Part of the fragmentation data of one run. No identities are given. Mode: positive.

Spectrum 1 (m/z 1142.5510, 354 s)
83.0496:7 111.0442:15 129.0545:5 155.0700:100 156.0734:8 173.0806:25 217.1066:24 261.1327:4 389.1801:5 433.2062:6

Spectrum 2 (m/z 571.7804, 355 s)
83.0496:9 111.0442:26 129.0546:8 155.0700:100 156.0733:9 173.0806:37 208.1014:14 217.1066:32 261.1326:9 389.1802:7

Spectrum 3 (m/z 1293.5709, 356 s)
111.0442:21 149.0708:25 155.0701:100 173.0807:24 193.0970:22 217.1068:28 219.0761:28 259.1073:30 365.1700:16 433.2063:8

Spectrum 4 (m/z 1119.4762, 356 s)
103.0768:4 111.0451:3 155.0701:25 156.0751:3 173.0822:8 217.1099:10 219.0790:3 288.0315:6 433.2134:4 1119.4596:100

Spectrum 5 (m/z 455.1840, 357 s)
103.0756:3 111.0442:5 123.0805:5 155.0700:16 173.0806:5 208.1014:4 217.1066:5 219.0759:3 313.2729:6 455.1877:100

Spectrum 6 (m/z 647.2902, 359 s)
83.0496:7 103.0756:10 111.0442:16 127.0753:5 129.0546:6 149.0708:5 155.0700:100 156.0734:12 173.0806:25 217.1067:29

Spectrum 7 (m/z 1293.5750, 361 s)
111.0443:19 149.0708:28 155.0701:100 173.0807:27 193.0970:23 217.1068:31 219.0762:31 259.1072:33 365.1700:18 433.2053:13

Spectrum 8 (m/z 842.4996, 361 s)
89.0601:47 103.0756:78 123.0804:10 133.0858:36 147.1013:32 177.1118:12 219.0761:21 397.2115:100 398.2146:27 473.2948:14

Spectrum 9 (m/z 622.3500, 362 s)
89.0601:11 103.0756:100 111.0442:8 147.1014:25 155.0700:34 173.0806:12 195.0501:24 217.1066:13 225.0424:8 237.0790:7

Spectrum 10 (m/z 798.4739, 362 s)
89.0601:50 103.0756:89 123.0804:12 133.0858:40 147.1013:35 177.1118:13 219.0760:24 397.2115:100 398.2146:28 429.2686:21

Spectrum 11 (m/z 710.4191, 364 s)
89.0601:47 103.0756:100 123.0805:11 133.0858:39 147.1014:40 177.1119:12 219.0760:20 341.2163:45 397.2116:89 398.2147:25

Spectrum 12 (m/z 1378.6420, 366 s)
83.0496:7 111.0442:18 155.0700:100 156.0733:7 173.0806:24 217.1066:28 219.0760:33 261.1326:6 325.1384:5 433.2060:9

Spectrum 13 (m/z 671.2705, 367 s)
103.0757:21 111.0442:13 155.0701:64 173.0807:15 200.2370:100 201.2404:23 217.1068:13 319.1723:33 493.2150:42 494.2173:12

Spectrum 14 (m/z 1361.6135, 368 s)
83.0496:7 111.0442:17 129.0545:6 155.0700:100 156.0734:7 173.0806:25 217.1067:29 219.0760:33 261.1327:6 433.2062:11

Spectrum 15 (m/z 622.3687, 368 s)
89.0601:40 103.0756:87 133.0858:33 147.1014:31 155.0700:15 219.0760:14 253.1641:100 254.1675:14 397.2115:63 398.2147:19

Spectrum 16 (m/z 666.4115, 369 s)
89.0601:37 103.0756:75 133.0858:31 147.1014:26 155.0701:100 173.0806:28 217.1067:35 297.1902:61 397.2115:67 649.3049:36

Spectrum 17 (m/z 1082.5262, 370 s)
83.0496:8 111.0442:18 127.0753:4 129.0546:7 155.0700:100 156.0734:11 173.0806:31 217.1067:25 389.1799:6 433.2062:5

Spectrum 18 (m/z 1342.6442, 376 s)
83.0496:6 111.0442:14 129.0545:5 155.0701:100 156.0735:8 173.0807:21 217.1068:22 261.1328:4 389.1802:5 433.2062:6

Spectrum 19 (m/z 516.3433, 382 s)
83.0860:20 123.0805:79 175.0500:10 193.0606:100 194.0640:11 315.1333:89 316.1366:21 371.1960:32 372.1992:9 453.2741:17

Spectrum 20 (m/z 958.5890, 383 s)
83.0860:17 123.0804:59 193.0605:89 194.0640:8 315.1332:100 316.1365:17 371.1959:55 372.1991:13 453.2740:60 454.2773:19

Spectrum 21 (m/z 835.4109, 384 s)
103.0756:5 155.0700:8 173.0807:2 349.1880:17 350.1914:4 393.1778:57 394.1809:14 493.2666:100 494.2698:31 495.2732:3

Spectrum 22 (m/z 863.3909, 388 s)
83.0496:8 111.0442:19 149.0708:6 155.0701:100 156.0735:13 173.0807:25 217.1067:25 219.0762:5 389.1797:6 433.2063:7

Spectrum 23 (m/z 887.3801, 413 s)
89.0601:5 103.0757:31 111.0442:10 147.1016:6 155.0701:40 156.0737:4 173.0808:9 217.1067:9 359.0280:5 887.3870:100

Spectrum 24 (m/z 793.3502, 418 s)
103.0756:15 155.0700:23 173.0807:9 217.1068:8 349.1878:15 393.1778:50 394.1808:12 423.1617:42 424.1649:9 793.3503:100

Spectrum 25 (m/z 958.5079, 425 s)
89.0601:9 103.0756:99 147.1014:21 155.0701:25 173.0807:9 283.0300:22 285.0094:24 297.0455:100 298.0460:26 299.0434:8

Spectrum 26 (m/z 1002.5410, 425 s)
89.0601:11 103.0756:92 111.0442:9 147.1013:21 155.0701:34 283.0299:26 285.0090:31 297.0455:100 298.0460:29 303.0187:8

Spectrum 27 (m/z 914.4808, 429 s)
89.0601:10 103.0756:88 147.1013:18 155.0700:37 173.0806:9 217.1067:10 283.0299:21 285.0090:20 297.0455:100 298.0461:27

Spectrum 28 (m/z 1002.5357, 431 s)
103.0756:100 111.0442:14 147.1013:22 155.0701:42 173.0807:17 217.1068:15 283.0299:23 285.0091:26 297.0456:92 298.0460:24

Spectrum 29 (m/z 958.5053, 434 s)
89.0601:11 103.0756:86 147.1014:18 155.0701:27 173.0805:7 283.0300:23 285.0089:27 297.0455:100 298.0461:26 299.0435:7

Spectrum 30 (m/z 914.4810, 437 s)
89.0601:11 103.0757:90 111.0442:6 147.1014:20 155.0701:27 283.0301:22 285.0090:20 297.0456:100 298.0461:25 299.0432:7

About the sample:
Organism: Homo sapiens
Instrument: Q Exactive
Preparation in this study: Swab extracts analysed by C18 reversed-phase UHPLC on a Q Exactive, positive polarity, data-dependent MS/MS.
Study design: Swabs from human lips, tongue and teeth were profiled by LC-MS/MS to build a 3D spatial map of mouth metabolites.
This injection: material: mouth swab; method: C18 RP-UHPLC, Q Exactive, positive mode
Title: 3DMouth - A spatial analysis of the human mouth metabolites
